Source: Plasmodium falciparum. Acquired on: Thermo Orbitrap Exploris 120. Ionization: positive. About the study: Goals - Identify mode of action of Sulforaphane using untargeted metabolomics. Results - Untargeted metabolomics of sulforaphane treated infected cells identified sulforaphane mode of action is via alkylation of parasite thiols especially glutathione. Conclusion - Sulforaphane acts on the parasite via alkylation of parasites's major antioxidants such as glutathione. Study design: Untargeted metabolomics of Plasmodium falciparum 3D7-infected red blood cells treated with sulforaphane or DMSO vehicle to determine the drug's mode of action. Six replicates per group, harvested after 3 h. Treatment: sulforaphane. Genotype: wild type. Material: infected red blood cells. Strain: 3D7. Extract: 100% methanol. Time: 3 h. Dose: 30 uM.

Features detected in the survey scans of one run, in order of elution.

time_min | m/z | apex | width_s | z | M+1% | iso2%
18.59 | 671.825 | 2.3e5 | 10 | - | - | -
18.60 | 162.149 | 1.9e6 | 4 | - | - | -
18.62 | 762.601 | 1.2e6 | 80 | - | - | -
18.63 | 87.625 | 2.6e5 | 62 | - | - | -
18.65 | 100.112 | 7.0e5 | 19 | - | - | -
18.65 | 640.589 | 2.6e5 | 5 | - | - | -
18.65 | 791.629 | 2.2e5 | 44 | - | - | -
18.67 | 95.060 | 1.5e6 | 16 | - | - | -
18.68 | 814.688 | 1.9e6 | 91 | - | - | -
18.68 | 112.087 | 1.7e6 | 31 | - | - | -
18.68 | 88.076 | 1.2e6 | 29 | - | - | -
18.68 | 801.685 | 3.6e5 | 87 | - | - | -
18.71 | 162.149 | 2.3e6 | 11 | 1 | 12 | -
18.76 | 788.671 | 5.6e5 | 73 | 1 | 29 | -
18.79 | 90.091 | 2.3e6 | 48 | 1 | 6 | -
18.79 | 95.060 | 1.3e6 | 15 | - | - | -
18.79 | 638.573 | 4.3e5 | 40 | 1 | 43 | -
18.79 | 106.086 | 3.8e5 | 64 | - | - | -
18.80 | 787.669 | 1.1e6 | 82 | - | - | -
18.80 | 194.085 | 3.1e5 | 51 | - | - | -
18.80 | 72.044 | 2.9e5 | 57 | - | - | -
18.80 | 340.273 | 2.8e5 | 29 | - | - | -
18.80 | 104.107 | 2.5e5 | 4 | - | - | -
18.82 | 100.112 | 8.1e5 | 82 | - | - | -
18.83 | 89.071 | 7.1e5 | 46 | - | - | -
18.83 | 166.089 | 5.3e5 | 63 | - | - | -
18.83 | 340.249 | 2.3e5 | 7 | - | - | -
18.85 | 88.076 | 1.2e6 | 6 | - | - | -
18.90 | 118.086 | 7.7e5 | 46 | - | - | -
18.90 | 841.716 | 4.0e5 | 98 | 1 | 68 | -
18.93 | 74.096 | 7.3e5 | 17 | - | - | -
19.02 | 151.032 | 1.2e6 | 13 | 1 | 10 | -
19.06 | 340.272 | 3.3e5 | 23 | - | - | -
19.11 | 88.076 | 1.0e6 | 5 | - | - | -
19.19 | 146.980 | 1.9e6 | 10 | - | - | -
19.20 | 227.184 | 2.9e5 | 6 | - | - | -
19.25 | 88.076 | 1.1e6 | 24 | - | - | -
19.34 | 146.980 | 1.6e6 | 24 | - | - | -
19.35 | 340.272 | 2.8e5 | 24 | - | - | -
19.41 | 227.168 | 4.1e5 | 20 | - | - | -
